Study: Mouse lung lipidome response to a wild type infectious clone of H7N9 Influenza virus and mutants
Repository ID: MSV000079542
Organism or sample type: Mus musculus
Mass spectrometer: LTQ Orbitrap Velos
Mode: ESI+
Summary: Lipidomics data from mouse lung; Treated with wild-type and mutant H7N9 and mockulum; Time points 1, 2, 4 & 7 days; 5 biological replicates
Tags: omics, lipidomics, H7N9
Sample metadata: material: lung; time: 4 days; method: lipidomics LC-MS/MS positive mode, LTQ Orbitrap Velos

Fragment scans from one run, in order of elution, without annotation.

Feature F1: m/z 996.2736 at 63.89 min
ABUNDANT (> 40 %): 237.038. LESS ABUNDANT (10–40 %): 311.175, 355.109, 371.199, 429.233. LOW ABUNDANCE (≤ 10 %): 207.072, 281.033, 341.075, 385.254, 445.200, 459.234, 503.223, 519.226, 533.126, 607.328, 951.946, 978.049, 978.863.

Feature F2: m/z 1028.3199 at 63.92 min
ABUNDANT (> 40 %): 237.079. LESS ABUNDANT (10–40 %): 238.079, 239.076. LOW ABUNDANCE (≤ 10 %): 163.061, 223.063, 311.099, 896.857.

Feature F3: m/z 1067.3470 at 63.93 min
ABUNDANT (> 40 %): 1011.639. LESS ABUNDANT (10–40 %): 430.196, 635.563, 719.462, 727.533, 729.445, 757.662, 758.684, 785.526, 801.503, 955.708, 961.597, 978.904, 1008.007, 1008.902, 1031.037, 1048.935, 1050.128.

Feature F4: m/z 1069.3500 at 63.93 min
ABUNDANT (> 40 %): 606.264, 636.833, 761.765, 864.722, 894.819, 967.953, 1007.914, 1009.880, 1051.040. LESS ABUNDANT (10–40 %): 443.328, 519.528, 772.019, 786.609, 788.774, 823.849, 868.854, 950.014, 1052.172.

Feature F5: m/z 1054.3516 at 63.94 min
ABUNDANT (> 40 %): 978.384, 995.958. LESS ABUNDANT (10–40 %): 281.100, 310.335, 355.245, 473.785, 504.292, 626.706, 757.953, 773.702, 784.812, 813.827, 876.130, 977.182, 1009.085, 1012.973, 1036.950, 1037.933.

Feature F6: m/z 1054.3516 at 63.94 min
ABUNDANT (> 40 %): 977.368. LESS ABUNDANT (10–40 %): 280.955, 355.129, 402.306, 429.021, 430.287, 744.460, 994.070, 995.110, 1018.982, 1035.977, 1036.954. LOW ABUNDANCE (≤ 10 %): 237.143, 403.373, 503.184, 839.767, 976.030, 997.879.

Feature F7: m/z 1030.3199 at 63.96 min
ABUNDANT (> 40 %): 237.079, 239.076. LESS ABUNDANT (10–40 %): 238.080. LOW ABUNDANCE (≤ 10 %): 96.898, 163.061, 208.210, 235.034, 240.078, 301.998, 311.096, 313.091, 486.004, 489.294, 508.123, 526.851, 662.753, 819.708, 947.671.

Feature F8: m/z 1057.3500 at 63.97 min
ABUNDANT (> 40 %): 649.669, 651.655, 980.238, 1040.042. LESS ABUNDANT (10–40 %): 355.137, 356.073, 357.251, 445.420, 446.060, 577.616, 652.605, 757.283, 805.703, 985.823, 996.984, 997.962, 1013.249, 1038.938.

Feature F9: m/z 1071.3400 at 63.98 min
ABUNDANT (> 40 %): 341.048, 342.091, 355.162, 371.069, 428.932, 430.192, 445.163, 446.136. LESS ABUNDANT (10–40 %): 267.102, 281.116, 356.167, 372.302, 503.234, 520.345, 755.458, 1011.042, 1053.181, 1053.919.

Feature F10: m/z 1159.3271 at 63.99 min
ABUNDANT (> 40 %): 341.062, 355.134, 357.232, 371.190, 373.140, 429.131, 430.074, 447.216, 1112.230, 1126.541, 1143.113, 1144.215. LESS ABUNDANT (10–40 %): 356.128, 372.100, 662.626, 835.767, 1007.871, 1101.043.

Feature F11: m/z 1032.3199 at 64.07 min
ABUNDANT (> 40 %): 983.183, 1032.316. LOW ABUNDANCE (≤ 10 %): 237.013, 237.998, 238.998, 652.615, 981.472.

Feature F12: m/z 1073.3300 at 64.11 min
ABUNDANT (> 40 %): 371.171, 446.094, 1055.042. LESS ABUNDANT (10–40 %): 342.014, 354.991, 357.244, 372.060, 373.077, 429.229, 430.169, 431.076, 431.904, 445.132, 997.091, 1009.950, 1012.847, 1014.515, 1055.875.

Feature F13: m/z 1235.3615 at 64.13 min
ABUNDANT (> 40 %): 354.973, 430.043, 1187.305. LESS ABUNDANT (10–40 %): 359.022, 503.178, 504.222, 505.294, 521.334, 817.696, 900.554, 1095.354, 1186.148, 1200.417, 1201.373. LOW ABUNDANCE (≤ 10 %): 445.294, 1218.329.

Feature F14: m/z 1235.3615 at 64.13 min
ABUNDANT (> 40 %): 430.142, 1186.266, 1200.323. LESS ABUNDANT (10–40 %): 281.115, 446.352, 504.253, 519.379, 835.887, 874.220, 1157.110, 1185.205, 1186.990, 1191.126, 1199.671. LOW ABUNDANCE (≤ 10 %): 282.339, 429.092, 503.185.

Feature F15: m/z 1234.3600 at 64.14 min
ABUNDANT (> 40 %): 429.137, 445.062, 503.086, 1184.729, 1185.414, 1199.235, 1202.430. LESS ABUNDANT (10–40 %): 341.026, 461.357, 514.437, 609.825, 750.968, 822.937, 946.379, 977.476, 1041.646, 1175.619, 1204.537.

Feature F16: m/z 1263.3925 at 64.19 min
ABUNDANT (> 40 %): 281.114, 341.176, 355.086, 429.193, 1186.468, 1200.567. LESS ABUNDANT (10–40 %): 342.041, 369.120, 372.106, 430.103, 503.273, 504.153, 519.115, 578.134, 754.676, 978.203, 1185.652, 1246.807.

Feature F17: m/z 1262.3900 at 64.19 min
ABUNDANT (> 40 %): 355.103, 429.076, 503.096. LESS ABUNDANT (10–40 %): 281.104, 340.969, 1185.557, 1199.476. LOW ABUNDANCE (≤ 10 %): 265.015, 267.036, 324.959, 369.221, 371.177, 415.142, 445.173, 651.214, 899.362, 977.560, 1184.936.

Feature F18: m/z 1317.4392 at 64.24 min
ABUNDANT (> 40 %): 360.060, 695.574, 817.267, 830.873, 921.887, 1010.013, 1055.482, 1111.532, 1160.237, 1221.493, 1258.037, 1300.637, 1301.307. LESS ABUNDANT (10–40 %): 873.029, 896.144, 898.549, 1197.315, 1247.537.

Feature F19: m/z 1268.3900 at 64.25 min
ABUNDANT (> 40 %): 357.131, 504.059, 506.385, 1191.152, 1205.576. LESS ABUNDANT (10–40 %): 283.798, 327.941, 343.037, 430.032, 431.083, 432.174, 433.166, 505.080, 507.100, 536.875, 835.809, 1204.831, 1250.312.

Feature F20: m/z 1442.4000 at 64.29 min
ABUNDANT (> 40 %): 683.354, 684.279, 851.469, 869.647, 870.692, 877.800, 897.152, 1187.632, 1320.302. LESS ABUNDANT (10–40 %): 529.430, 951.223, 980.602, 1124.936, 1425.394.

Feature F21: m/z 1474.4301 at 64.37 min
ABUNDANT (> 40 %): 599.612, 601.673, 873.558, 875.647. LESS ABUNDANT (10–40 %): 652.133, 847.768, 874.487, 1193.043. LOW ABUNDANCE (≤ 10 %): 356.330, 429.114, 433.147, 602.624, 611.357, 901.700, 1386.341, 1410.941, 1418.252, 1456.223.

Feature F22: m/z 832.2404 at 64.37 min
ABUNDANT (> 40 %): 221.085, 299.062, 355.071. LESS ABUNDANT (10–40 %): 149.045, 225.043, 239.095, 281.052, 285.010, 341.019, 344.977, 359.029, 415.038. LOW ABUNDANCE (≤ 10 %): 167.056, 267.000, 326.967, 400.986, 418.997, 429.090.

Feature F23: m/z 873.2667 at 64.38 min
ABUNDANT (> 40 %): 599.625, 813.623. LESS ABUNDANT (10–40 %): 184.104, 687.825, 731.711, 732.750, 749.712, 814.759, 829.716, 855.025, 855.748. LOW ABUNDANCE (≤ 10 %): 689.763, 772.949, 785.596, 812.763, 827.778, 830.768, 836.924.

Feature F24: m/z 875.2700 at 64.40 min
ABUNDANT (> 40 %): 733.610, 831.648, 832.697. LESS ABUNDANT (10–40 %): 734.700. LOW ABUNDANCE (≤ 10 %): 506.161, 531.437, 601.509, 607.446, 669.592, 735.329, 751.680, 752.712, 814.863, 815.568, 816.614, 822.774, 841.109, 857.856.

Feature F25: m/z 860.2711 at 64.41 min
ABUNDANT (> 40 %): 355.050, 674.667, 675.622, 772.600, 800.684, 801.679, 841.994. LESS ABUNDANT (10–40 %): 184.034, 208.056, 429.067, 503.104, 677.607, 741.216, 773.666, 799.954, 817.431, 842.836, 843.789.

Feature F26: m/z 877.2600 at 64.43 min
ABUNDANT (> 40 %): 735.630, 736.662, 833.673. LESS ABUNDANT (10–40 %): 818.620, 834.777, 858.777, 859.774. LOW ABUNDANCE (≤ 10 %): 184.048, 341.863, 371.145, 429.121, 603.735, 606.480, 621.424, 693.097, 694.537, 832.037, 835.869.

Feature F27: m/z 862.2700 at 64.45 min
ABUNDANT (> 40 %): 802.841, 803.719. LESS ABUNDANT (10–40 %): 355.242, 627.807, 655.751, 677.589, 678.668, 679.745, 775.660, 798.743, 804.692, 816.733, 844.682. LOW ABUNDANCE (≤ 10 %): 356.183, 547.689, 573.600, 589.445, 602.788.

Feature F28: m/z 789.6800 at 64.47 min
ABUNDANT (> 40 %): 184.024. LESS ABUNDANT (10–40 %): 184.968, 771.721. LOW ABUNDANCE (≤ 10 %): 185.956, 604.564, 789.672.

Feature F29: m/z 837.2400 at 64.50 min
ABUNDANT (> 40 %): 357.068, 653.604. LESS ABUNDANT (10–40 %): 146.982, 149.045, 221.084, 223.081, 283.049, 299.062, 300.062, 301.059, 355.070, 356.071, 358.069, 359.064, 652.598, 654.614, 777.596, 778.605.

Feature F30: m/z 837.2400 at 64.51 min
ABUNDANT (> 40 %): 356.087, 357.069, 358.059, 777.636, 778.658. LESS ABUNDANT (10–40 %): 281.044, 282.037, 283.048, 284.023, 355.085, 359.067, 360.088, 505.148, 506.142, 507.126. LOW ABUNDANCE (≤ 10 %): 431.089, 432.100, 776.734.

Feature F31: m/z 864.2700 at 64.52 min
ABUNDANT (> 40 %): 805.653. LESS ABUNDANT (10–40 %): 681.719, 804.725. LOW ABUNDANCE (≤ 10 %): 184.025, 343.085, 355.028, 429.136, 575.718, 679.426, 680.610, 723.884, 782.669, 800.741, 801.707, 803.827, 819.014, 829.174, 845.998.

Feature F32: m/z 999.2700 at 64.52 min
ABUNDANT (> 40 %): 237.079. LESS ABUNDANT (10–40 %): 238.080, 239.076. LOW ABUNDANCE (≤ 10 %): 175.088, 221.760, 223.063, 240.077, 242.938, 246.255, 278.099, 280.791, 338.670, 339.659, 361.691, 454.056, 548.589, 951.953, 983.477.

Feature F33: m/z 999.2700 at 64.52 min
ABUNDANT (> 40 %): 237.025, 238.028. LESS ABUNDANT (10–40 %): 239.059, 311.111, 355.124, 356.120. LOW ABUNDANCE (≤ 10 %): 240.074, 281.073, 312.166, 313.164, 357.241, 371.172, 372.231, 461.103, 609.375, 682.153, 837.832, 980.966.

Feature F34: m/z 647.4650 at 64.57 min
ABUNDANT (> 40 %): 647.462. LESS ABUNDANT (10–40 %): 441.293. LOW ABUNDANCE (≤ 10 %): 147.117, 189.165, 291.116, 347.179, 348.182, 385.231, 386.234, 403.242, 442.297, 443.300, 479.274, 535.337, 591.399, 592.403.

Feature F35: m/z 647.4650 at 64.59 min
ABUNDANT (> 40 %): 441.422. LESS ABUNDANT (10–40 %): 385.358, 442.357, 591.502. LOW ABUNDANCE (≤ 10 %): 291.196, 329.289, 347.288, 535.447, 592.469.

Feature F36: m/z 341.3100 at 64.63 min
ABUNDANT (> 40 %): 267.217, 285.272, 323.258, 324.948. LESS ABUNDANT (10–40 %): 81.078, 85.121, 95.051, 109.137, 111.101, 123.114, 137.148, 179.150, 249.288, 281.174, 299.292, 326.041. LOW ABUNDANCE (≤ 10 %): 165.197, 305.250.

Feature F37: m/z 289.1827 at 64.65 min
ABUNDANT (> 40 %): 106.049, 229.089, 271.256. LESS ABUNDANT (10–40 %): 107.142, 171.166, 179.135, 205.264, 207.119, 227.260, 230.156, 233.177, 243.203, 244.223, 247.252, 253.247, 272.311. LOW ABUNDANCE (≤ 10 %): 123.097, 225.123.

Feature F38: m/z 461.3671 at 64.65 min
ABUNDANT (> 40 %): 149.023. LOW ABUNDANCE (≤ 10 %): 95.086, 100.112, 109.101, 123.042, 123.080, 123.117, 181.083, 255.120, 341.304, 387.171, 389.251.

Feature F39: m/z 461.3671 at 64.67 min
ABUNDANT (> 40 %): 141.045, 155.046, 289.041, 303.037, 307.142. LESS ABUNDANT (10–40 %): 85.090, 99.088, 148.976, 321.142, 443.254. LOW ABUNDANCE (≤ 10 %): 83.083, 113.151, 166.942, 255.098, 289.692, 387.032, 405.270, 444.190.

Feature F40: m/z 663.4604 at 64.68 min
ABUNDANT (> 40 %): 495.266, 551.329. LESS ABUNDANT (10–40 %): 439.204, 607.392. LOW ABUNDANCE (≤ 10 %): 663.458.

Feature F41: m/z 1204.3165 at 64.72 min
ABUNDANT (> 40 %): 355.146, 371.212, 445.221. LESS ABUNDANT (10–40 %): 325.077, 341.129, 342.105, 356.095, 370.191, 372.199, 429.106, 430.192, 446.226, 519.278, 771.792, 845.550, 1001.891, 1173.327, 1188.389.

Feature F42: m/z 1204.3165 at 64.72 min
ABUNDANT (> 40 %): 341.037, 355.015, 371.054, 429.046, 445.059, 503.122. LESS ABUNDANT (10–40 %): 251.076, 281.139, 325.024, 445.767, 519.166, 649.793, 916.903, 1029.810, 1038.473, 1050.344, 1171.921, 1186.311.

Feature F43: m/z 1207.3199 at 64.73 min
ABUNDANT (> 40 %): 325.099, 341.001, 355.143, 429.183, 445.193, 1189.072. LESS ABUNDANT (10–40 %): 343.081, 357.101, 371.151, 372.198, 373.228, 374.223, 447.486, 504.088, 505.263, 520.144, 884.957, 892.872.

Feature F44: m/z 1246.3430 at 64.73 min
ABUNDANT (> 40 %): 809.980, 829.670, 843.812, 948.997, 1160.079, 1168.755, 1187.404, 1229.552. LESS ABUNDANT (10–40 %): 489.791, 615.797, 760.720, 1039.882, 1044.230, 1086.591, 1092.070, 1134.192, 1173.406, 1176.415.

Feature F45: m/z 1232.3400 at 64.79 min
ABUNDANT (> 40 %): 1172.138, 1214.413, 1232.331. LESS ABUNDANT (10–40 %): 298.097, 341.022, 371.067, 401.094, 429.142, 520.159, 891.296, 919.025, 968.790, 1009.954, 1037.197, 1078.010, 1144.130, 1173.106, 1177.892.

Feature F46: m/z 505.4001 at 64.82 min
ABUNDANT (> 40 %): 460.294, 487.314. LESS ABUNDANT (10–40 %): 281.087, 282.059, 283.008, 416.333, 417.132, 445.325, 447.291, 459.442, 469.380, 470.331, 488.402. LOW ABUNDANCE (≤ 10 %): 221.096, 342.992, 415.193, 429.452, 497.114.

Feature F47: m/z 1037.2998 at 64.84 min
ABUNDANT (> 40 %): 402.288, 430.396, 1019.113, 1019.986. LESS ABUNDANT (10–40 %): 412.270, 431.361, 724.753, 727.498, 755.768, 875.600, 890.914, 897.721, 937.942, 977.921, 979.112, 979.976, 1001.017, 1020.902.

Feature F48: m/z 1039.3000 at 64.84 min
ABUNDANT (> 40 %): 835.858, 979.238, 1020.928, 1022.001. LESS ABUNDANT (10–40 %): 384.247, 402.464, 461.467, 714.229, 758.751, 823.722, 867.883, 938.999, 952.510, 977.477, 979.849, 981.164, 995.024, 1024.397.

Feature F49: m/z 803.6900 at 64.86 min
ABUNDANT (> 40 %): 184.017. LESS ABUNDANT (10–40 %): 184.986, 662.664, 785.730. LOW ABUNDANCE (≤ 10 %): 185.979, 547.449, 661.964, 679.576, 747.332, 748.318, 759.571, 760.573, 784.729.

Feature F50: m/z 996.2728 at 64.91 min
ABUNDANT (> 40 %): 237.023. LESS ABUNDANT (10–40 %): 237.973, 311.037, 835.829. LOW ABUNDANCE (≤ 10 %): 206.947, 281.105, 355.080, 356.083, 371.166, 372.023, 385.071, 429.123, 430.099, 459.144, 460.091, 534.209, 978.963, 979.978.

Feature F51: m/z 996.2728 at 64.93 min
ABUNDANT (> 40 %): 237.026. LESS ABUNDANT (10–40 %): 311.068, 429.057. LOW ABUNDANCE (≤ 10 %): 207.015, 237.886, 267.012, 280.998, 341.060, 355.076, 371.114, 385.087, 445.156, 459.221, 503.176, 533.202, 607.238, 963.322, 977.892.

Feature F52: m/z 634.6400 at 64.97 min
ABUNDANT (> 40 %): 264.266, 265.240, 615.710, 616.639. LESS ABUNDANT (10–40 %): 266.253, 603.710, 604.699. LOW ABUNDANCE (≤ 10 %): 268.292, 282.258, 283.258, 368.406, 369.391, 615.034, 617.697.

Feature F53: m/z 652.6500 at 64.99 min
ABUNDANT (> 40 %): 634.643, 652.646. LOW ABUNDANCE (≤ 10 %): 297.271, 311.347, 589.624, 607.513, 632.824, 635.564.

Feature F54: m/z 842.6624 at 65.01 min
ABUNDANT (> 40 %): 183.973. LESS ABUNDANT (10–40 %): 657.631, 757.594, 824.777. LOW ABUNDANCE (≤ 10 %): 578.471, 656.746, 701.669, 782.675, 783.704, 784.785, 795.611, 823.797.

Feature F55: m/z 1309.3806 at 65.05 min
ABUNDANT (> 40 %): 1261.206. LESS ABUNDANT (10–40 %): 341.020, 355.078, 357.007, 429.246, 431.054, 1108.255, 1235.950, 1250.008, 1275.356. LOW ABUNDANCE (≤ 10 %): 430.246, 607.276, 650.636, 1039.203, 1106.754, 1185.265, 1252.168, 1261.831.

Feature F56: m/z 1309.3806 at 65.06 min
ABUNDANT (> 40 %): 1260.407, 1274.459. LESS ABUNDANT (10–40 %): 429.153, 846.159, 1258.818. LOW ABUNDANCE (≤ 10 %): 355.152, 430.691, 504.129, 554.246, 602.618, 651.134, 835.711, 970.623, 1006.005, 1055.622, 1092.119, 1242.656, 1278.830.

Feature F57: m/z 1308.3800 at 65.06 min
ABUNDANT (> 40 %): 1258.814, 1259.470, 1273.417. LESS ABUNDANT (10–40 %): 281.060, 341.042, 355.100, 429.065, 577.224, 1146.745, 1272.494, 1290.421. LOW ABUNDANCE (≤ 10 %): 327.006, 371.135, 503.229, 1085.494, 1149.935, 1216.744, 1248.010.

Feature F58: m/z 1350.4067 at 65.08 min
ABUNDANT (> 40 %): 565.174, 1055.527, 1174.266, 1269.179, 1291.452, 1292.304, 1333.324, 1334.297. LESS ABUNDANT (10–40 %): 683.673, 716.725, 770.191, 815.372, 952.089, 1012.220, 1020.040, 1056.999, 1099.959, 1109.131.

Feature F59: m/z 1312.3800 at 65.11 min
ABUNDANT (> 40 %): 1263.308. LESS ABUNDANT (10–40 %): 309.880, 1277.501. LOW ABUNDANCE (≤ 10 %): 340.842, 343.044, 355.042, 357.065, 430.190, 503.238, 504.386, 577.045, 794.704, 978.055, 1054.419, 1115.400, 1172.989, 1246.828.

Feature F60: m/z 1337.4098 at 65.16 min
ABUNDANT (> 40 %): 355.062, 429.164, 504.142, 1260.361, 1274.427. LESS ABUNDANT (10–40 %): 281.086, 325.009, 325.990, 326.802, 340.943, 356.277, 372.223, 415.923, 445.245, 503.207, 577.305, 1244.504, 1288.418.

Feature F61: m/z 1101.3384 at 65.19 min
ABUNDANT (> 40 %): 237.079. LESS ABUNDANT (10–40 %): 238.079, 239.076. LOW ABUNDANCE (≤ 10 %): 163.060, 223.064, 224.062, 225.042, 311.097, 312.096, 341.018, 476.027, 652.792.

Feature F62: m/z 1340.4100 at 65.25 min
ABUNDANT (> 40 %): 340.823, 355.030, 429.127, 1277.371. LESS ABUNDANT (10–40 %): 283.164, 356.938, 431.166, 432.214, 445.065, 449.183, 503.165, 504.400, 506.287, 1055.427, 1115.847, 1262.600, 1263.484, 1323.078.

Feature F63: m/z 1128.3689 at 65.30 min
ABUNDANT (> 40 %): 1052.280, 1084.799. LESS ABUNDANT (10–40 %): 772.187, 1084.042, 1086.114, 1111.597, 1112.551. LOW ABUNDANCE (≤ 10 %): 355.142, 429.196, 516.442, 835.856, 899.899, 941.106, 954.239, 1015.973, 1054.692, 1066.116, 1080.481.

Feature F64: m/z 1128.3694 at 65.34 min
ABUNDANT (> 40 %): 1051.224, 1083.624, 1110.094. LESS ABUNDANT (10–40 %): 355.075, 429.225, 1067.918, 1069.048, 1111.214. LOW ABUNDANCE (≤ 10 %): 236.983, 498.387, 506.480, 519.447, 743.610, 1027.762, 1037.755, 1043.906, 1066.071, 1098.195.

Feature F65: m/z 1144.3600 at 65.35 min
ABUNDANT (> 40 %): 1126.212, 1127.070. LESS ABUNDANT (10–40 %): 355.167, 535.480, 764.865, 803.685, 810.730, 811.686, 825.599, 845.218, 986.799, 995.128, 1063.079, 1067.141, 1084.959, 1095.462, 1109.060, 1109.955.

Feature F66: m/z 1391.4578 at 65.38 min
ABUNDANT (> 40 %): 1374.033. LESS ABUNDANT (10–40 %): 812.378, 1054.194, 1296.981, 1330.570, 1332.470, 1344.541.

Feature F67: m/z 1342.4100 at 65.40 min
ABUNDANT (> 40 %): 342.193, 356.022, 431.079, 432.071, 493.039, 521.250, 773.006, 871.507, 912.858, 1012.041, 1022.293, 1156.723, 1169.970, 1175.198, 1263.450, 1265.175, 1279.535, 1282.245.

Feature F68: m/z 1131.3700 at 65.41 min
ABUNDANT (> 40 %): 281.220, 354.997, 667.710, 704.592, 746.559, 758.714, 1036.224, 1054.330, 1072.095, 1086.871, 1113.082. LESS ABUNDANT (10–40 %): 341.080, 764.692, 875.707, 936.840, 940.822, 1095.344, 1114.074.

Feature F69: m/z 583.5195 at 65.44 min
ABUNDANT (> 40 %): 267.191, 285.203, 327.304, 523.504, 565.545. LESS ABUNDANT (10–40 %): 525.448, 566.480. LOW ABUNDANCE (≤ 10 %): 251.210, 269.200, 286.246, 325.330, 395.285, 453.348, 520.042, 520.741, 538.554, 547.503, 548.463.

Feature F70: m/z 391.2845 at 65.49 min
ABUNDANT (> 40 %): 148.981, 279.136. LESS ABUNDANT (10–40 %): 113.054, 166.964, 261.094. LOW ABUNDANCE (≤ 10 %): 233.243, 279.925, 373.325, 374.328.

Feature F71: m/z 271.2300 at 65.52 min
ABUNDANT (> 40 %): 177.127, 214.120, 215.147. LESS ABUNDANT (10–40 %): 93.050, 94.095, 159.092, 160.127, 161.142, 174.063, 175.074, 176.122, 178.177, 179.109, 189.126, 190.111, 191.121, 201.141, 229.171.

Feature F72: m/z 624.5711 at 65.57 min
ABUNDANT (> 40 %): 568.413, 606.610, 607.492. LESS ABUNDANT (10–40 %): 221.112, 269.302, 295.118, 337.330, 338.316, 369.300, 536.103, 537.089, 543.538, 561.607, 564.601, 566.522, 567.574, 579.429, 589.618.

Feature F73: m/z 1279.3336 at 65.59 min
ABUNDANT (> 40 %): 341.151, 355.005, 356.255, 371.270, 429.097, 430.471, 445.223. LESS ABUNDANT (10–40 %): 281.198, 327.018, 372.053, 373.290, 446.243, 447.092, 519.150, 620.199, 652.302, 742.313, 1262.092.

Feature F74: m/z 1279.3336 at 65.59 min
ABUNDANT (> 40 %): 340.992, 355.106, 356.086, 371.066, 429.188, 445.236, 446.124, 503.041. LESS ABUNDANT (10–40 %): 267.103, 281.062, 325.026, 372.056, 430.229, 447.231, 504.175, 519.200, 977.032, 1261.555.
